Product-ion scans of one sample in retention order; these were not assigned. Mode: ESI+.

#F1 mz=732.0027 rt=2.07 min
114.0667;26
138.0577;3
185.1247;3
185.9950;2
244.1295;100
245.1324;22
248.1251;2
269.9943;2
273.1016;2
402.1473;3
477.0989;2
518.1447;2
536.0204;3
690.3139;5

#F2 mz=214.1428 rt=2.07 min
82.0625;8
117.0388;12
122.0277;9
126.8444;8
128.0698;100
129.0228;10
165.0981;8
168.0710;10
168.1337;19
195.1499;8
196.1284;31
197.1303;9
211.0571;8
214.1452;88

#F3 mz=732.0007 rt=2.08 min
114.0659;29
227.0861;2
244.1292;100
245.1296;23
246.1337;4
247.1289;4
259.9949;3
297.1523;3
442.4985;3
474.2951;3
544.9913;3
586.4344;3
591.0601;3
598.2410;3

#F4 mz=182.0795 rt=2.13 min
75.0224;11
97.9675;10
128.9857;7
136.9526;7
140.0670;13
146.0684;13
147.0786;17
148.1002;9
159.1090;8
159.9723;11
164.1228;10
165.1028;15
174.0864;8
182.0814;100

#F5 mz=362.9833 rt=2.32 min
129.1075;2
152.0576;57
153.0609;10
194.0677;100
195.0691;16
200.0691;3
214.1237;4
227.9891;3
230.1178;2
236.0805;43
237.0844;9
274.1975;4
361.1630;5
362.9861;5

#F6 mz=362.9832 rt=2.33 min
138.1360;2
141.0979;2
151.9862;3
152.0578;61
153.0644;6
185.0728;6
194.0691;100
195.0704;4
231.0998;2
236.0787;47
237.0813;3
270.0804;2
361.2043;3
362.9807;6

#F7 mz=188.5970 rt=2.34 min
135.0470;9
135.0863;19
136.0590;8
136.0939;30
144.0919;16
149.0897;26
153.0582;8
157.0823;24
157.1089;9
158.0894;16
170.0796;9
171.0785;100
172.0753;13
180.0895;9

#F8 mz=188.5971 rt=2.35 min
133.0679;12
135.0837;26
136.0925;48
144.0605;20
145.0779;13
145.1011;21
148.0748;26
158.0882;23
166.0702;15
170.0866;15
171.0802;100
172.0757;23
183.0707;24
184.0725;15

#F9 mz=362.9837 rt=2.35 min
135.0534;3
152.0586;63
153.0564;8
154.0645;4
194.0372;3
194.0687;100
195.0733;4
213.0880;4
236.0773;56
237.0827;10
307.1395;3
326.1729;4
344.9734;6
362.9869;11

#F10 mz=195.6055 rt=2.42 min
84.0804;13
86.0942;13
129.0851;16
141.0563;10
142.0703;10
142.0916;14
143.1024;35
156.0903;100
172.0750;15
173.1130;12
174.1180;27
177.9924;13
178.0861;78
187.0991;11

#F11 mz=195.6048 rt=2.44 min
142.0940;20
143.1020;56
146.0674;12
152.1149;39
155.0845;14
156.0923;60
164.0861;13
172.0754;21
173.0766;14
174.1146;43
177.9973;19
178.0885;100
181.0636;10
185.0842;11

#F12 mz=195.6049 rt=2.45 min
122.0596;9
129.0854;28
130.0896;8
132.0782;9
142.0926;12
143.1019;40
147.0875;13
156.0920;55
172.0753;31
173.0789;11
174.1092;9
178.0860;100
183.0657;16
187.0943;9

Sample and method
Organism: Homo sapiens
Mass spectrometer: maXis
Study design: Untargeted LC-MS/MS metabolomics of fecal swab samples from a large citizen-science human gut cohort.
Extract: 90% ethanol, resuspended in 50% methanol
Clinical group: unhealthy (not otherwise specified)
Material: feces
Data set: AmericanGut3K dataset
